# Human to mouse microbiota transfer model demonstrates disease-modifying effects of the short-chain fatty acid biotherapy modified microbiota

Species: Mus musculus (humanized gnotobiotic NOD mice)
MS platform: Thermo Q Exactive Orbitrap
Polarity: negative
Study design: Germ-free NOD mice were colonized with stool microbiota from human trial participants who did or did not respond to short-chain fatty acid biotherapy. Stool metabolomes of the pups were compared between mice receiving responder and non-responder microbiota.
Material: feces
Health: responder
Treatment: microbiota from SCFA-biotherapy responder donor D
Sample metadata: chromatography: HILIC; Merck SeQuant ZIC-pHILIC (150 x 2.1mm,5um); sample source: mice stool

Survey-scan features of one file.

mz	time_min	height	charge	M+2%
270.0978	10.48	2.8e6	-	-
283.0942	10.48	2.1e6	1	-
191.0126	10.48	1.1e6	-	-
192.0426	10.48	9.3e5	2	-
193.0504	10.48	8.3e5	-	-
277.0385	10.48	8.1e5	-	-
263.0663	10.48	5.7e5	-	-
202.1134	10.48	4.3e5	-	-
185.0641	10.48	3.6e5	-	-
219.0777	10.48	3.3e5	-	-
280.0838	10.48	3.3e5	-	-
150.0170	10.48	3.2e5	-	-
122.0722	10.48	2.9e5	-	-
364.1505	10.50	2.5e6	-	-
302.0879	10.50	4.3e5	-	-
140.0714	10.50	3.2e5	-	-
321.0813	10.50	2.9e5	-	-
218.0668	10.51	8.1e5	-	-
346.1616	10.51	7.1e5	-	-
287.1029	10.51	7.1e5	-	-
193.0718	10.51	3.9e5	-	-
478.1125	10.51	3.6e5	-	-
309.0594	10.51	3.5e5	-	-
210.9901	10.51	3.4e5	-	-
162.0490	10.51	3.1e5	-	-
264.0457	10.53	2.2e6	-	-
252.0987	10.53	1.8e6	-	-
205.0350	10.53	1.4e6	-	-
396.1875	10.53	5.5e5	-	-
307.0491	10.53	4.9e5	-	-
334.1144	10.53	4.1e5	-	-
219.0505	10.53	4.0e5	-	-
186.0408	10.53	3.9e5	-	-
465.2346	10.53	3.8e5	-	-
211.0486	10.53	3.7e5	-	-
297.5634	10.53	3.7e5	-	-
106.9807	10.53	3.4e5	-	-
184.0611	10.54	1.9e6	-	-
202.0875	10.54	1.8e6	-	-
202.0974	10.54	1.6e6	-	-
201.0404	10.54	1.3e6	-	-
268.0438	10.54	1.0e6	-	-
134.0489	10.54	9.6e5	-	-
455.1773	10.54	9.0e5	-	-
180.0443	10.54	7.6e5	-	-
179.0558	10.54	6.7e5	-	-
87.0080	10.54	6.2e5	-	-
308.0360	10.54	6.0e5	-	-
386.0956	10.54	5.9e5	-	-
308.0798	10.54	5.3e5	-	-
368.1456	10.54	5.1e5	-	-
335.1331	10.54	4.7e5	-	-
218.9941	10.54	4.1e5	-	-
382.1712	10.54	4.0e5	-	-
100.9821	10.54	3.7e5	-	-
390.1287	10.54	3.7e5	-	-
373.1723	10.54	3.0e5	-	-
243.0175	10.56	1.7e6	-	-
286.0543	10.56	1.7e6	-	-
427.1326	10.56	1.4e6	-	-
142.0507	10.56	8.3e5	-	-
114.0194	10.56	6.3e5	-	-
509.1979	10.56	6.0e5	-	-
269.0467	10.56	4.9e5	-	-
156.9429	10.56	4.8e5	-	-
311.1239	10.56	4.3e5	-	-
423.1613	10.56	4.0e5	-	-
201.0505	10.56	3.3e5	-	-
231.0869	10.56	3.3e5	-	-
111.0450	10.56	3.1e5	-	-
464.1318	10.56	2.9e5	-	-
173.0454	10.57	2.4e6	-	-
155.0347	10.57	2.2e6	-	-
237.0901	10.57	1.3e6	-	-
233.0097	10.57	1.2e6	-	-
526.1764	10.57	1.2e6	-	-
342.1307	10.57	1.2e6	-	-
428.0863	10.57	1.0e6	-	-
407.1296	10.57	9.1e5	-	-
180.0525	10.57	7.6e5	-	-
279.1274	10.57	6.4e5	-	-
441.1023	10.57	5.3e5	-	-
424.1403	10.57	5.2e5	-	-
300.1066	10.57	5.2e5	-	-
227.1035	10.57	5.1e5	-	-
129.0555	10.57	4.7e5	-	-
288.0812	10.57	4.6e5	-	-
429.1144	10.57	4.6e5	-	-
109.0292	10.57	4.3e5	-	-
150.0559	10.57	3.4e5	-	-
404.1185	10.57	3.3e5	-	-
127.0399	10.59	2.0e6	-	-
345.0798	10.59	1.9e6	-	-
181.5719	10.59	1.1e6	-	-
121.0581	10.59	1.1e6	-	-
387.1401	10.59	1.0e6	-	-
306.1192	10.59	8.9e5	-	-
307.1031	10.59	8.8e5	-	-
330.0179	10.59	8.6e5	-	-
361.1132	10.59	7.3e5	-	-
